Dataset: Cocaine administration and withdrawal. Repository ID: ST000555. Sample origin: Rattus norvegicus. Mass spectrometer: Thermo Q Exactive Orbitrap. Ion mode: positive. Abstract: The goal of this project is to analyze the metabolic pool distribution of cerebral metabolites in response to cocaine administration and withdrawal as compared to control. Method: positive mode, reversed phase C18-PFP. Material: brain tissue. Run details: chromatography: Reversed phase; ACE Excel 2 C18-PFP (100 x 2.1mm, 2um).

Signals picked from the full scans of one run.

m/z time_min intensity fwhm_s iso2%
146.3 0.51 7.4e5 4 -
154.8 0.52 1.3e5 4 -
136.9 0.54 6.8e5 3 -
138.2 0.54 2.2e5 4 -
232.8 0.54 1.6e5 4 -
123.0 0.54 7.5e6 3 14
138.9 0.54 4.5e5 3 -
219.9 0.54 3.9e5 3 -
220.9 0.54 3.7e5 4 -
166.1 0.54 2.1e5 4 -
89.2 0.54 1.7e5 3 -
234.7 0.54 1.6e5 4 27
149.0 0.54 1.4e5 4 -
246.9 0.54 1.2e5 3 -
150.9 0.55 3.9e6 3 17
218.8 0.55 1.2e6 3 -
105.1 0.55 1.1e6 3 -
166.8 0.55 6.3e5 3 -
164.8 0.55 4.1e5 4 -
133.0 0.55 3.3e5 4 -
178.8 0.55 2.6e5 3 -
119.1 0.55 1.8e5 3 -
121.1 0.55 1.2e5 4 -
103.3 0.56 5.1e5 3 -
147.2 0.57 2.1e6 3 -
274.9 0.61 2.1e5 2 -
326.8 0.61 1.5e5 2 -
358.8 0.61 1.4e5 2 -
290.9 0.61 1.4e5 2 -
426.7 0.61 1.3e5 2 -
242.9 0.61 1.3e5 3 -
410.8 0.61 1.3e5 2 -
168.9 0.61 6.6e5 3 -
191.0 0.61 5.6e5 3 14
107.1 0.61 4.9e5 3 -
207.0 0.61 2.4e5 4 -
258.9 0.61 2.1e5 2 -
342.8 0.61 2.0e5 2 -
494.7 0.61 1.5e5 2 -
194.1 0.62 3.7e5 2 -
178.2 0.62 1.6e5 3 -
213.1 0.63 4.0e5 1 -
197.2 0.63 2.4e5 1 -
128.2 0.63 1.6e5 1 -
296.9 0.63 1.2e5 1 -
175.2 0.63 9.7e6 1 1
156.1 0.63 2.7e6 1 -
222.1 0.63 7.7e5 1 7
206.1 0.63 4.0e5 1 -
164.1 0.63 2.5e5 1 -
358.2 0.63 1.9e5 1 -
180.1 0.63 1.5e5 1 -
123.8 0.63 1.1e5 1 -
106.1 0.64 1.4e6 1 -
104.2 0.64 1.2e6 3 -
142.1 0.64 4.9e5 2 8
133.2 0.64 4.4e5 2 -
230.9 0.64 1.1e5 1 -
90.1 0.64 9.7e6 2 -
367.1 0.64 9.5e5 1 -
329.8 0.64 5.2e5 2 -
324.9 0.64 2.5e5 1 -
398.9 0.64 2.4e5 1 -
126.2 0.64 2.1e5 1 -
134.2 0.64 1.8e5 2 -
338.9 0.64 1.6e5 1 -
215.0 0.64 1.5e5 1 -
292.5 0.64 1.5e5 1 -
361.8 0.64 1.1e5 1 -
147.1 0.65 1.1e7 2 -
184.1 0.65 9.8e6 2 -
216.1 0.65 4.5e5 3 -
292.9 0.65 2.3e5 3 -
130.2 0.65 1.3e5 2 -
189.2 0.65 1.3e5 4 -
120.1 0.66 2.3e6 2 -
277.0 0.66 2.0e5 2 -
162.2 0.66 5.4e6 2 -
258.2 0.66 4.2e6 2 -
132.2 0.66 3.0e5 2 -
307.0 0.66 1.9e5 2 -
299.9 0.66 1.1e5 3 -
148.1 0.67 6.0e6 2 2
198.1 0.67 1.0e6 2 -
327.7 0.67 2.0e5 2 -
207.8 0.67 1.5e5 1 -
265.2 0.67 1.5e5 2 -
332.1 0.67 1.3e5 2 -
121.2 0.68 7.8e5 2 -
334.9 0.68 3.6e5 4 6
349.9 0.68 2.8e5 2 15
248.1 0.68 2.4e5 2 6
356.9 0.68 1.8e5 3 -
166.1 0.69 1.5e6 3 7
170.1 0.69 5.7e5 4 4
169.2 0.69 5.3e5 3 -
205.2 0.69 3.1e5 3 -
187.9 0.69 2.2e5 3 -
285.0 0.69 1.7e5 3 -
241.1 0.69 1.6e5 2 -
180.9 0.69 1.6e5 4 -
374.9 0.69 1.3e5 3 -
286.0 0.69 1.1e6 2 -
278.9 0.69 8.8e5 2 3
285.3 0.69 3.0e5 2 -
309.1 0.69 2.7e5 3 -
465.7 0.69 2.2e5 2 -
472.7 0.69 1.8e5 2 14
529.8 0.70 1.4e5 3 -
538.6 0.70 1.2e5 3 -
440.8 0.71 8.2e5 3 4
146.2 0.71 3.0e5 2 -
153.0 0.71 3.0e5 3 -
99.1 0.71 3.0e5 3 -
127.2 0.71 2.7e5 2 18
310.2 0.71 1.8e5 3 -
282.1 0.71 1.1e5 3 -
104.1 0.72 1.3e6 2 -
191.0 0.72 8.0e5 3 -
782.7 0.72 6.9e5 2 7
173.1 0.72 2.8e5 3 -
514.9 0.72 2.5e5 3 6
324.9 0.72 2.4e5 3 -
124.4 0.72 2.0e5 4 -
684.2 0.72 1.6e5 2 -
175.2 0.72 1.2e5 3 -
93.1 0.72 1.1e7 9 1
111.0 0.72 1.5e6 8 -
684.8 0.72 8.0e5 3 8
185.0 0.72 7.8e5 4 -
110.3 0.72 7.4e5 14 -
360.0 0.72 2.7e5 5 -
701.7 0.72 1.6e5 3 5
342.9 0.72 1.5e5 5 -
203.2 0.73 6.1e5 2 -
342.7 0.73 1.9e5 4 -
116.1 0.74 2.4e7 2 -
230.9 0.74 5.3e5 2 -
207.8 0.74 3.6e5 2 -
457.9 0.74 2.9e5 2 5
222.0 0.74 1.8e5 5 -
190.1 0.76 1.1e5 2 -
272.0 0.78 7.5e5 3 3
525.6 0.78 2.6e5 2 -
352.9 0.78 2.5e5 2 4
606.8 0.78 1.4e5 3 9
508.8 0.79 8.0e5 2 5
758.7 0.80 4.8e5 2 5
124.9 0.80 5.3e5 14 -
602.8 0.80 2.2e5 6 9
175.2 0.81 1.3e6 3 2
486.7 0.81 4.4e5 3 6
504.0 0.81 1.3e5 4 -
522.0 0.82 6.5e5 3 5
504.7 0.82 5.3e5 2 4
255.1 0.84 2.0e6 2 2
150.1 0.86 8.8e5 2 5
666.8 0.89 8.7e5 2 7
683.9 0.89 6.4e5 2 8
666.1 0.89 1.9e5 2 -
683.3 0.89 1.3e5 3 -
278.1 0.90 7.1e5 3 4
160.2 0.90 3.4e5 2 12
136.1 0.91 1.5e5 2 -
433.9 0.92 2.1e5 2 7
416.8 0.92 1.6e5 3 7
257.1 0.92 1.2e5 2 -
174.1 0.93 1.8e5 2 -
534.0 0.94 1.5e5 2 -
784.0 0.95 9.3e5 2 8
177.9 0.95 1.2e5 3 -
118.1 0.96 2.5e7 3 1
234.9 0.96 7.7e5 2 2
234.2 0.96 2.6e5 2 -
209.9 0.96 2.4e5 3 -
146.2 0.97 7.6e5 2 -
244.0 0.97 4.6e5 2 -
360.6 0.97 1.1e5 2 -
130.1 1.01 2.4e5 2 -
828.1 1.02 2.3e5 4 -
189.1 1.02 2.3e5 2 -
845.3 1.04 1.1e5 4 -
828.9 1.04 1.2e6 4 11
846.0 1.04 5.3e5 4 14
256.1 1.06 1.2e5 2 -
170.1 1.07 7.7e6 2 1
998.0 1.07 2.8e5 2 6
338.8 1.07 1.3e5 2 -
130.2 1.08 2.7e5 2 -
352.8 1.08 1.2e5 2 7
169.1 1.09 1.3e6 3 -
336.9 1.09 5.1e5 2 -
504.4 1.09 3.6e5 2 -
672.4 1.09 3.3e5 2 5
185.1 1.09 1.8e5 3 -
176.1 1.09 1.3e5 2 -
839.8 1.09 1.3e5 2 18
124.1 1.09 9.2e5 2 -
656.1 1.10 1.3e5 3 -
153.1 1.11 2.2e7 2 4
304.7 1.11 2.3e5 2 11
150.1 1.11 3.2e6 2 -
488.5 1.11 2.5e5 2 -
656.5 1.11 1.8e5 2 -
102.2 1.12 2.3e5 21 -
990.9 1.13 6.2e5 3 17
280.1 1.13 3.5e6 2 6
123.1 1.13 4.1e5 2 -
149.0 1.13 2.3e5 2 -
990.3 1.13 1.3e5 3 -
114.2 1.14 7.7e5 2 -
137.1 1.14 7.0e5 2 30
230.2 1.14 1.7e5 2 -
166.1 1.15 1.8e5 7 -
282.2 1.21 1.3e5 2 -
675.3 1.22 1.2e5 2 26
666.5 1.23 1.6e5 3 11
739.0 1.24 4.6e5 3 -
316.2 1.24 3.4e5 2 7
658.1 1.24 2.7e5 3 -
649.0 1.24 1.1e5 2 -
739.3 1.24 6.8e5 4 -
747.6 1.24 3.8e5 3 4
756.4 1.24 1.4e5 3 19
346.2 1.24 1.2e5 2 7
837.1 1.24 1.1e5 3 -
820.3 1.25 8.4e5 1 -
828.8 1.25 4.5e5 3 -
747.9 1.25 2.8e5 3 -
909.6 1.26 2.1e5 3 -
904.8 1.26 1.3e5 2 -
981.7 1.26 1.3e5 3 -
819.4 1.26 1.1e5 2 -
153.1 1.27 6.8e5 3 -
901.0 1.27 3.4e5 3 -
202.2 1.27 3.0e5 2 8
896.0 1.27 1.1e5 2 -
124.1 1.27 5.5e5 2 -
259.1 1.27 5.3e5 2 -
901.3 1.27 4.0e5 3 -
982.2 1.27 3.8e5 2 5
312.1 1.27 2.3e5 3 -
107.1 1.28 3.5e5 3 -
138.9 1.28 2.8e5 3 -
990.8 1.28 2.0e5 2 -
221.1 1.28 1.6e5 2 -
225.1 1.29 8.2e5 2 8
332.1 1.29 1.5e5 4 -
130.1 1.29 5.8e5 2 -
147.1 1.29 1.9e5 2 -
348.1 1.29 1.4e5 2 -
162.0 1.29 1.2e5 2 -
288.8 1.30 1.1e5 1 -
233.2 1.31 3.6e5 2 -
374.1 1.31 2.0e5 2 -
186.1 1.32 5.8e6 2 1
429.8 1.33 8.8e5 2 -
488.7 1.33 5.1e5 2 5
673.3 1.33 3.2e5 2 -
375.0 1.33 1.8e5 2 -
190.1 1.33 1.6e5 3 -
182.2 1.34 1.5e5 2 -
245.1 1.34 1.4e6 3 -
118.2 1.35 3.9e5 4 -
326.2 1.35 1.2e5 2 -
196.1 1.36 6.4e5 2 9
174.2 1.36 1.7e5 2 -
119.1 1.37 7.5e5 2 -
136.1 1.37 4.2e5 2 -
150.9 1.37 2.9e5 2 -
238.1 1.38 8.1e5 2 -
241.2 1.38 2.2e5 12 -
181.1 1.38 1.7e5 4 -
386.0 1.39 2.5e5 2 9
164.1 1.40 1.3e5 2 -
145.2 1.40 1.6e5 18 -
135.1 1.42 1.7e5 2 -
152.1 1.42 1.7e5 2 -
468.3 1.43 1.5e5 2 -
268.1 1.43 1.3e5 2 -
132.1 1.45 2.3e7 2 1
262.8 1.45 7.9e5 2 2
538.0 1.45 3.2e5 2 6
262.1 1.45 1.4e5 2 -
86.3 1.45 1.3e5 2 -
276.0 1.45 1.5e5 2 -
252.2 1.45 1.3e5 2 -
269.0 1.48 3.0e6 2 2
284.1 1.48 1.4e6 2 2
551.7 1.48 9.8e5 1 -
819.4 1.48 1.3e5 1 -
536.9 1.49 2.1e6 2 5
536.2 1.49 3.2e5 2 -
804.5 1.49 1.2e5 2 -
402.7 1.49 2.0e6 2 3
698.8 1.49 1.4e5 2 -
135.1 1.50 2.5e7 2 1
399.7 1.50 7.2e5 2 17
402.1 1.50 2.0e5 3 -
132.2 1.51 2.0e7 2 -
265.9 1.51 7.7e5 2 -
262.8 1.51 4.5e5 2 -
265.2 1.51 1.6e5 2 -
159.1 1.55 5.0e5 2 -
126.1 1.56 3.6e5 2 -
212.1 1.58 1.4e5 2 -
194.1 1.58 1.2e5 2 -
294.1 1.58 2.4e6 2 3
180.1 1.59 5.4e5 2 -
96.2 1.59 2.0e5 5 -
288.1 1.60 2.7e5 2 -
371.1 1.61 5.0e5 2 4
285.0 1.62 3.0e5 2 5
183.1 1.64 2.1e5 2 -
198.1 1.66 3.2e5 2 -
285.0 1.67 2.2e5 2 -
186.1 1.68 1.4e5 40 -
209.1 1.72 6.7e6 2 1
298.0 1.72 1.4e5 2 -
243.3 1.72 1.3e5 2 -
416.8 1.72 1.1e5 2 -
96.1 1.72 1.6e5 7 -
249.1 1.74 1.2e5 2 -
413.9 1.82 1.2e5 2 13
174.2 1.83 2.2e7 2 1
347.0 1.83 6.0e5 2 -
360.1 1.83 3.2e5 2 -
346.2 1.83 1.6e5 2 -
172.3 1.83 1.2e5 2 -
247.2 1.84 2.0e5 2 -
166.1 1.86 2.2e7 2 1
330.2 1.86 1.3e5 2 -
331.8 1.86 1.2e5 3 -
330.9 1.86 6.2e5 2 6
198.1 1.87 3.8e6 2 2
441.7 1.87 1.1e5 2 -
225.1 1.87 1.1e5 3 -
328.1 1.91 1.2e6 3 -
360.2 1.91 2.8e5 2 -
428.7 1.92 2.1e5 2 -
269.1 1.95 8.0e5 2 6
520.0 1.95 7.2e5 2 6
196.0 1.95 3.0e5 3 -
133.1 1.97 1.7e5 2 -
150.1 1.97 1.3e5 2 -
594.1 1.99 1.3e5 2 14
220.1 2.00 3.9e6 2 1
438.7 2.00 3.1e5 2 -
460.9 2.00 1.5e5 2 -
384.1 2.01 1.7e5 2 -
473.3 2.02 1.7e5 3 -
519.9 2.02 1.3e5 2 8
630.6 2.02 1.1e5 2 -
358.0 2.03 2.5e6 2 3
374.9 2.03 1.1e6 2 4
714.9 2.03 8.3e5 2 10
374.0 2.03 1.8e5 2 -
316.3 2.03 1.4e5 2 -
342.0 2.04 1.5e5 2 10
189.2 2.05 1.3e5 2 -
212.1 2.05 1.3e5 2 -
418.0 2.06 1.1e5 3 -
95.9 2.08 2.4e5 9 -
469.4 2.11 3.8e5 2 -
625.4 2.11 1.8e5 2 -
162.1 2.11 2.2e5 2 -
403.2 2.11 1.3e5 2 -
357.8 2.12 3.2e5 2 -
95.7 2.13 2.0e5 7 -
316.2 2.14 1.3e5 2 -
227.2 2.15 2.0e5 7 -
367.1 2.16 6.9e5 2 4
210.1 2.17 1.6e7 2 2
419.0 2.17 6.2e5 2 5
95.4 2.17 1.3e5 2 -
209.2 2.18 1.4e6 3 -
418.1 2.18 1.6e5 2 -
404.9 2.18 1.2e5 2 -
413.9 2.19 4.2e5 2 8
196.1 2.19 3.9e5 3 -
413.2 2.19 1.1e5 2 -
399.9 2.19 2.4e5 2 6
205.1 2.20 2.6e7 2 1
408.8 2.20 1.6e6 2 4
188.2 2.20 1.8e5 2 -
288.3 2.20 1.6e5 2 -
471.9 2.21 1.6e5 2 -
256.0 2.22 3.6e5 2 -
431.0 2.24 1.1e5 4 -
96.0 2.25 2.4e5 8 -
464.9 2.25 4.5e5 2 -
696.6 2.26 1.4e5 2 -
316.3 2.27 1.4e5 2 -
459.6 2.29 1.3e5 3 -
130.2 2.32 3.7e6 2 -
96.0 2.37 2.5e5 9 -
146.1 2.37 1.3e5 3 -
626.0 2.42 1.3e5 2 -
114.2 2.43 4.2e5 3 -
300.1 2.44 3.7e5 2 -
